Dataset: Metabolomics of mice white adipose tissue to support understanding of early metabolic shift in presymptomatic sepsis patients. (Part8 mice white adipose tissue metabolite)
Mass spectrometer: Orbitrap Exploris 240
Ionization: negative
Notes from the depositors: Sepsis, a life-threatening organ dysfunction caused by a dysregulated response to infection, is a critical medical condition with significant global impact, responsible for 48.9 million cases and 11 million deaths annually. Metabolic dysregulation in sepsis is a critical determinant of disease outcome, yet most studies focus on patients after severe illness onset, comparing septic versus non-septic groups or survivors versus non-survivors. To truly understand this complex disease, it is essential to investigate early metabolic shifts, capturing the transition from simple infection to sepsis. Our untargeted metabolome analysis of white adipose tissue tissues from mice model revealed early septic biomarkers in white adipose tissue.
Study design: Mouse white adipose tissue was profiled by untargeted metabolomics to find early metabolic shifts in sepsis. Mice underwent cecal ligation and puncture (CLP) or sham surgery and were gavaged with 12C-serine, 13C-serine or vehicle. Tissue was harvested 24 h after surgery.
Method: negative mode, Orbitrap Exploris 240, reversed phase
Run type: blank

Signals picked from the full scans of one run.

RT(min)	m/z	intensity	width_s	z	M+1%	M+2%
4.03	298.050	8.3e4	6	-	-	-
4.03	702.096	7.4e4	5	1	38	-
4.03	416.201	6.6e4	4	-	-	-
4.03	233.051	6.2e4	5	-	-	-
4.03	397.214	5.9e4	4	-	-	-
4.03	397.276	5.8e4	4	-	-	-
4.03	326.206	5.8e4	4	-	-	-
4.03	302.989	5.3e4	7	-	-	-
4.03	87.925	5.3e4	8	-	-	-
4.03	589.369	5.3e4	3	-	-	-
4.03	268.020	4.6e4	4	-	-	-
4.03	230.047	4.6e4	5	-	-	-
4.03	902.613	4.4e4	3	-	-	-
4.03	543.157	4.3e4	5	-	-	-
4.03	327.084	4.1e4	6	-	-	-
4.03	443.220	4.0e4	3	-	-	-
4.03	383.232	4.0e4	4	-	-	-
4.03	157.931	3.9e4	8	-	-	-
4.03	442.016	3.8e4	5	-	-	-
4.03	299.058	3.8e4	4	-	-	-
4.03	638.310	3.6e4	4	-	-	-
4.03	335.055	3.2e4	3	-	-	-
4.03	616.534	3.2e4	3	-	-	-
4.03	539.164	3.0e4	3	-	-	-
4.03	526.155	2.9e4	3	-	-	-
4.03	492.223	2.9e4	3	-	-	-
4.03	257.078	2.9e4	4	-	-	-
4.03	223.073	2.7e4	4	-	-	-
4.03	292.034	2.7e4	6	-	-	-
4.03	258.085	2.6e4	6	-	-	-
4.03	273.049	2.6e4	5	-	-	-
4.03	562.205	2.5e4	4	-	-	-
4.04	349.868	1.2e5	9	-	-	-
4.04	335.229	1.1e5	3	-	-	-
4.04	493.211	1.1e5	4	-	-	-
4.04	240.076	9.2e4	4	-	-	-
4.04	432.011	9.2e4	6	-	-	-
4.04	343.031	7.0e4	7	-	-	-
4.04	103.920	6.7e4	128	-	-	-
4.04	369.189	6.5e4	3	-	-	-
4.04	213.918	5.0e4	9	-	-	-
4.04	377.223	5.0e4	3	-	-	-
4.04	140.150	4.8e4	5	-	-	-
4.04	607.946	4.2e4	6	1	24	-
4.04	443.004	3.7e4	5	-	-	-
4.04	561.946	3.0e4	7	-	-	-
4.04	506.168	2.9e4	3	-	-	-
4.04	519.369	2.8e4	3	-	-	-
4.04	431.004	2.8e4	6	-	-	-
4.04	329.083	2.8e4	3	-	-	-
4.04	577.942	2.7e4	7	-	-	-
4.04	266.093	2.7e4	3	-	-	-
4.04	239.088	2.6e4	4	-	-	-
4.05	128.878	1.2e5	8	-	-	-
4.05	274.038	7.6e4	5	-	-	-
4.05	164.836	7.4e4	9	-	-	-
4.05	424.217	6.7e4	3	-	-	-
4.05	302.063	6.6e4	6	-	-	-
4.05	330.072	5.2e4	5	-	-	-
4.05	447.206	4.5e4	4	-	-	-
4.05	189.858	4.3e4	11	-	-	-
4.05	242.091	3.6e4	5	-	-	-
4.05	320.864	3.0e4	14	-	-	-
4.05	293.082	2.7e4	4	-	-	-
4.05	341.836	2.7e4	13	-	-	-
4.06	343.995	1.0e5	20	-	-	-
4.06	146.931	4.8e4	45	-	-	-
4.06	283.060	4.5e4	4	-	-	-
4.06	352.054	4.1e4	6	-	-	-
4.06	345.028	2.7e4	6	-	-	-
4.06	398.059	2.7e4	6	-	-	-
4.07	274.859	7.7e4	57	-	-	-
4.07	203.889	3.9e4	12	-	-	-
4.09	172.830	3.8e4	6	-	-	-
4.11	155.910	5.8e4	24	-	-	-
4.11	179.842	3.3e4	7	-	-	-
4.11	208.934	2.7e4	12	-	-	-
4.11	115.921	2.6e4	4	-	-	-
4.12	169.907	6.5e4	40	-	-	-
4.12	119.907	4.7e4	5	-	-	-
4.12	232.859	3.1e4	12	-	-	-
4.14	189.870	1.1e5	86	-	-	-
4.14	143.884	9.3e4	13	-	-	-
4.14	275.919	8.8e4	40	-	-	-
4.14	265.890	7.7e4	66	-	-	-
4.14	141.912	7.1e4	62	-	-	-
4.14	157.863	4.7e4	77	-	-	-
4.14	216.870	3.9e4	17	-	-	-
4.14	224.921	2.8e4	14	-	-	-
4.14	101.934	2.5e4	5	-	-	-
4.16	226.900	7.9e4	86	-	-	-
4.16	500.785	5.0e4	45	-	-	-
4.16	156.895	4.2e4	29	-	-	-
4.17	133.907	1.1e5	14	-	-	-
4.17	461.795	4.4e4	25	1	31	-
4.17	315.864	4.0e4	14	-	-	-
4.17	455.758	3.8e4	37	-	-	-
4.17	654.720	3.2e4	12	-	-	-
4.17	267.887	2.9e4	24	-	-	-
4.18	352.853	9.0e4	47	-	-	-
4.18	498.785	7.9e4	37	-	-	-
4.18	220.909	5.6e4	38	-	-	-
4.18	309.856	4.9e4	86	-	-	-
4.18	342.824	3.4e4	12	-	-	-
4.18	509.797	3.2e4	13	-	-	-
4.18	188.888	2.6e4	12	-	-	-
4.20	248.904	1.2e5	85	-	-	-
4.20	252.916	1.1e5	85	-	-	-
4.20	303.913	1.0e5	86	-	-	-
4.20	469.781	3.7e4	9	-	-	-
4.20	235.910	2.5e4	38	-	-	-
4.21	465.787	1.2e5	41	-	-	-
4.21	463.793	4.8e4	15	-	-	-
4.21	451.791	2.5e4	9	1	45	-
4.22	263.866	4.6e4	87	-	-	-
4.22	455.787	3.9e4	71	-	-	-
4.22	646.686	3.3e4	11	1	29	41
4.22	218.867	2.6e4	30	-	-	-
4.23	98.907	5.9e4	12	-	-	-
4.23	496.790	5.2e4	86	-	-	-
4.23	147.939	2.8e4	7	-	-	-
4.24	102.934	8.2e4	34	-	-	-
4.27	190.888	2.6e4	42	-	-	-
4.31	453.786	9.5e4	83	-	-	-
4.36	253.965	4.4e4	11	-	-	-
4.37	159.860	2.9e4	26	-	-	-
4.39	210.879	4.3e4	23	-	-	-
4.39	216.871	3.9e4	9	-	-	-
4.42	191.867	2.5e4	80	-	-	-
4.51	191.020	4.0e4	17	-	-	-
4.52	133.907	1.1e5	24	-	-	-
4.52	227.905	3.2e4	7	-	-	-
4.55	228.960	3.0e4	60	-	-	-
4.58	332.796	2.5e4	85	-	-	-
4.60	102.934	7.6e4	38	-	-	-
4.64	349.836	2.9e4	7	-	-	-
4.66	227.902	3.0e4	6	-	-	-
4.71	285.853	5.4e4	71	-	-	-
4.71	216.870	3.5e4	34	-	-	-
4.71	218.868	2.8e4	12	-	-	-
4.74	242.852	3.6e4	22	-	-	-
4.75	137.036	3.8e4	15	-	-	-
4.75	220.814	2.6e4	5	-	-	-
4.78	199.805	5.5e4	25	-	-	-
4.80	255.822	8.3e4	63	-	-	-
4.81	257.857	2.6e4	85	-	-	-
4.82	123.878	1.0e5	86	-	-	-
4.82	283.856	9.5e4	26	-	-	-
4.82	228.846	9.3e4	56	-	-	-
4.82	133.907	8.8e4	8	-	-	-
4.82	257.819	8.7e4	62	-	-	-
4.82	119.907	5.4e4	6	-	-	-
4.82	215.905	2.9e4	13	-	-	-
4.82	184.856	2.5e4	39	-	-	-
4.83	217.871	3.1e4	31	-	-	-
4.85	259.816	3.3e4	72	-	-	-
4.86	211.831	3.2e4	70	-	-	-
4.88	210.885	4.6e4	39	-	-	-
4.92	340.854	3.9e4	84	-	-	-
4.94	197.808	1.2e5	63	-	-	-
4.94	173.926	1.1e5	16	-	-	-
4.94	165.844	9.1e4	56	-	-	-
4.94	119.908	8.5e4	13	-	-	-
4.94	203.844	4.6e4	36	-	-	-
4.94	130.937	3.3e4	25	-	-	-
4.94	134.895	3.3e4	13	-	-	-
4.94	121.905	2.9e4	15	-	-	-
4.97	601.717	2.4e4	82	-	-	-
4.98	173.876	3.3e4	69	-	-	-
4.99	242.887	8.3e4	85	-	-	-
5.01	128.871	2.6e4	62	-	-	-
5.02	240.872	5.7e4	85	-	-	-
5.03	115.921	4.0e4	4	-	-	-
5.03	163.897	3.4e4	15	-	-	-
5.04	265.877	2.5e4	34	-	-	-
5.05	247.962	4.8e4	18	-	-	-
5.05	229.902	4.5e4	17	-	-	-
5.07	227.905	6.6e4	18	-	-	-
5.07	103.040	5.1e4	37	-	-	-
5.07	255.861	2.5e4	42	-	-	-
5.07	239.931	2.4e4	27	-	-	-
5.08	238.858	7.3e4	53	-	-	-
5.08	172.830	6.8e4	55	-	-	-
5.12	230.843	7.2e4	55	-	-	-
5.12	223.840	3.8e4	67	-	-	-
5.13	126.874	3.9e4	71	-	-	-
5.13	210.867	2.5e4	40	-	-	-
5.14	168.836	7.1e4	51	-	-	-
5.14	265.851	7.0e4	74	-	-	-
5.16	334.864	5.4e4	26	-	-	-
5.16	273.065	2.8e4	4	-	-	-
5.17	316.801	6.3e4	29	-	-	-
5.17	275.880	5.7e4	75	-	-	-
5.17	267.848	4.8e4	76	-	-	-
5.17	210.950	4.2e4	74	-	-	-
5.17	143.865	2.8e4	59	-	-	-
5.17	280.869	2.7e4	25	-	-	-
5.19	185.884	4.4e4	67	-	-	-
5.19	340.836	3.2e4	40	-	-	-
5.20	285.909	5.7e4	30	-	-	-
5.21	494.790	8.8e4	41	-	-	-
5.21	227.901	2.7e4	11	-	-	-
5.21	214.880	2.6e4	30	-	-	-
5.23	133.907	1.0e5	25	-	-	-
5.26	170.833	1.0e5	56	-	-	-
5.26	318.798	4.4e4	29	-	-	-
5.26	227.905	3.0e4	8	-	-	-
5.27	231.871	1.1e5	79	-	-	-
5.27	235.858	2.9e4	27	-	-	-
5.28	195.811	9.6e4	11	-	-	-
5.31	149.887	5.0e4	29	-	-	-
5.32	159.897	4.0e4	28	-	-	-
5.32	195.874	2.8e4	12	-	-	-
5.33	141.868	4.3e4	56	-	-	-
5.33	300.833	2.9e4	9	-	-	-
5.33	134.875	2.6e4	13	-	-	-
5.34	297.827	6.8e4	80	-	-	-
5.34	199.887	3.3e4	20	-	-	-
5.34	277.877	2.9e4	32	-	-	-
5.35	482.790	7.9e4	28	-	-	-
5.35	207.919	6.9e4	40	-	-	-
5.35	240.855	3.9e4	40	-	-	-
5.35	404.846	3.9e4	29	-	-	-
5.35	327.831	2.6e4	39	-	-	-
5.36	338.859	1.1e5	84	-	-	-
5.36	197.890	8.8e4	42	-	-	-
5.36	216.871	3.2e4	9	-	-	-
5.36	252.830	3.0e4	33	-	-	-
5.36	227.901	2.5e4	12	-	-	-
5.38	133.907	9.9e4	4	-	-	-
5.38	484.790	5.3e4	41	-	-	-
5.38	533.774	5.2e4	37	-	-	-
5.38	295.882	4.0e4	84	-	-	-
5.38	375.843	3.8e4	54	-	-	-
5.38	305.860	3.2e4	46	-	-	-
5.38	325.833	2.9e4	32	-	-	-
5.38	195.904	2.5e4	19	-	-	-
5.39	472.834	4.0e4	19	-	-	-
5.39	420.841	3.6e4	56	-	-	-
5.39	654.720	3.2e4	39	-	-	-
5.39	724.702	2.9e4	13	-	-	-
5.40	556.719	3.9e4	27	-	-	-
5.40	408.789	3.5e4	11	-	-	-
5.40	178.904	2.8e4	38	-	-	-
5.41	328.828	7.5e4	33	-	-	-
5.41	320.886	7.3e4	59	-	-	-
5.41	521.774	6.1e4	54	-	-	-
5.41	611.718	5.9e4	14	1	28	-
5.41	554.720	5.5e4	25	-	-	-
5.41	335.862	5.4e4	32	-	-	-
5.41	233.861	4.4e4	35	-	-	-
5.41	246.965	4.2e4	82	-	-	-
5.41	466.792	4.1e4	88	-	-	-
5.41	349.836	4.0e4	22	-	-	-
5.41	324.835	2.6e4	24	-	-	-
5.42	218.868	3.2e4	23	-	-	-
5.42	679.705	2.6e4	13	-	-	-
5.42	523.775	2.5e4	48	-	-	-
5.44	148.879	1.2e5	85	-	-	-
5.44	213.915	1.1e5	39	-	-	-
5.44	203.886	8.8e4	32	-	-	-
5.44	279.906	7.9e4	20	-	-	-
5.44	224.895	7.0e4	27	-	-	-
5.44	102.934	6.7e4	85	-	-	-
5.44	157.899	6.6e4	41	-	-	-
5.44	234.924	6.3e4	25	-	-	-
5.44	169.925	6.1e4	41	-	-	-
5.44	119.908	5.6e4	4	-	-	-
5.44	171.879	4.8e4	86	-	-	-
5.44	244.884	4.0e4	9	-	-	-
5.44	101.934	3.7e4	8	-	-	-
5.45	185.875	5.4e4	20	-	-	-
5.45	159.897	4.0e4	4	-	-	-
5.46	330.827	2.6e4	57	-	-	-
5.46	525.808	2.6e4	11	-	-	-
5.46	421.796	2.4e4	59	-	-	-
5.47	182.897	1.0e5	67	-	-	-
5.47	476.777	6.2e4	26	-	-	-
5.47	243.890	5.7e4	24	-	-	-
5.47	203.906	5.5e4	25	-	-	-
5.47	298.835	3.9e4	30	-	-	-
5.47	599.717	3.5e4	11	-	-	-
5.47	534.780	3.0e4	29	-	-	-
5.47	304.908	3.0e4	12	-	-	-
5.47	534.805	2.8e4	12	-	-	-
5.47	486.787	2.6e4	84	-	-	-
5.47	159.916	2.6e4	32	-	-	-
5.47	275.906	2.6e4	29	-	-	-
5.47	138.860	2.5e4	80	-	-	-
5.48	262.858	3.2e4	25	-	-	-
5.48	204.897	2.6e4	33	-	-	-
5.48	302.874	2.6e4	29	-	-	-
5.48	152.978	2.5e4	12	-	-	-
5.50	317.091	6.4e4	3	-	-	-
5.50	338.830	3.5e4	5	-	-	-
5.51	322.998	8.7e4	4	-	-	-
5.51	299.919	7.7e4	7	-	-	-
5.51	473.988	6.7e4	4	-	-	-
5.51	265.023	6.3e4	5	-	-	-
5.51	361.071	5.1e4	3	-	-	-
5.51	453.954	4.0e4	5	-	-	-
5.51	89.941	3.6e4	8	-	-	-
5.51	322.048	3.5e4	3	-	-	-
5.51	371.972	2.9e4	3	-	-	-
5.52	143.952	1.2e5	3	-	-	-
5.52	255.045	1.2e5	3	-	-	-
5.52	302.080	1.1e5	3	-	-	-
5.52	262.018	1.1e5	4	-	-	-
5.52	429.977	1.1e5	4	-	-	-
5.52	325.014	1.1e5	4	-	-	-
5.52	316.057	1.1e5	4	-	-	-
5.52	415.215	1.1e5	2	-	-	-
5.52	305.989	1.0e5	4	-	-	-
5.52	175.942	1.0e5	3	-	-	-
5.52	301.989	8.9e4	3	-	-	-
5.52	449.171	8.5e4	2	-	-	-
5.52	141.936	7.1e4	3	-	-	-
5.52	191.020	6.5e4	3	-	-	-
5.52	462.165	6.0e4	2	-	-	-
5.52	199.007	5.7e4	4	-	-	-
5.52	493.994	5.6e4	3	-	-	-
5.52	465.954	4.5e4	4	-	-	-
5.52	334.097	4.4e4	4	-	-	-
5.52	203.087	4.1e4	5	-	-	-
5.52	118.993	4.1e4	10	-	-	-
5.52	593.108	3.9e4	3	-	-	-
5.52	180.034	3.5e4	7	-	-	-
5.52	344.007	3.3e4	3	-	-	-
5.52	131.071	3.1e4	14	-	-	-
5.52	161.045	2.9e4	20	-	-	-
5.53	460.214	1.2e5	3	-	-	-
5.53	684.279	9.7e4	3	-	-	-
5.53	203.082	9.0e4	4	-	-	-
5.53	309.983	7.5e4	4	-	-	-
5.53	189.940	7.2e4	3	-	-	-
5.53	186.934	6.6e4	3	-	-	-
5.53	290.057	5.2e4	3	-	-	-
5.53	295.999	5.2e4	3	-	-	-
5.53	581.151	4.7e4	3	-	-	-
5.53	346.007	4.7e4	3	-	-	-
5.53	142.944	4.4e4	3	-	-	-
5.53	361.056	3.5e4	3	-	-	-
5.53	717.226	3.3e4	3	-	-	-
5.53	448.010	3.2e4	5	-	-	-
5.54	548.132	1.1e5	4	-	-	-
5.54	442.155	8.3e4	3	-	-	-
5.54	399.172	8.2e4	3	-	-	-
5.54	441.167	7.7e4	3	-	-	-
5.54	272.048	7.3e4	3	-	-	-
5.54	766.040	7.3e4	4	-	-	-
5.54	378.007	5.9e4	4	-	-	-
5.54	355.076	5.8e4	4	-	-	-
5.54	507.163	5.7e4	3	-	-	-
5.54	241.083	5.1e4	4	-	-	-
5.54	271.060	4.6e4	3	-	-	-
5.54	320.013	4.0e4	3	-	-	-
5.54	737.038	4.0e4	4	-	-	-
5.54	277.060	3.5e4	3	-	-	-
5.54	367.027	3.5e4	5	-	-	-
5.54	286.032	3.1e4	4	-	-	-
5.54	260.096	2.7e4	4	-	-	-
5.55	375.003	1.0e5	3	-	-	-
5.55	319.994	7.0e4	3	-	-	-
5.55	626.148	6.5e4	3	-	-	-
5.55	133.907	5.8e4	2	-	-	-
5.55	305.020	4.7e4	4	-	-	-
5.55	290.045	3.4e4	5	-	-	-
5.55	543.971	2.8e4	4	-	-	-
5.56	339.838	7.3e4	18	-	-	-
5.56	136.872	5.4e4	6	-	-	-
5.56	210.950	4.9e4	8	-	-	-
5.56	531.970	3.8e4	7	-	-	-
5.56	386.004	2.9e4	3	-	-	-
5.56	375.976	2.6e4	3	-	-	-
5.56	117.056	2.5e4	3	-	-	-
5.57	168.836	1.1e5	82	-	-	-
5.57	231.871	1.1e5	84	-	-	-
5.57	238.858	9.5e4	4	-	-	-
5.57	134.988	9.3e4	66	-	-	-
5.57	174.829	4.6e4	12	-	-	-
5.57	134.875	4.0e4	12	-	-	-
5.57	228.960	2.9e4	11	-	-	-
5.58	257.913	8.3e4	52	-	-	-
5.58	138.860	2.8e4	11	-	-	-
5.60	159.860	2.7e4	26	-	-	-
5.61	119.908	1.2e5	7	-	-	-
5.61	153.913	8.4e4	40	-	-	-
5.61	143.884	7.6e4	45	-	-	-
5.61	265.890	5.4e4	24	-	-	-
5.61	163.897	5.3e4	7	-	-	-
5.61	115.921	4.9e4	7	-	-	-
5.61	134.895	4.5e4	8	-	-	-
5.61	275.919	4.3e4	14	-	-	-
5.61	145.881	3.9e4	50	-	-	-
5.61	199.851	2.5e4	37	-	-	-
5.62	465.787	9.2e4	46	-	-	-
5.62	141.913	4.6e4	95	-	-	-
5.62	498.785	4.6e4	38	-	-	-
5.62	496.790	4.1e4	39	-	-	-
5.62	455.758	2.7e4	16	-	-	-
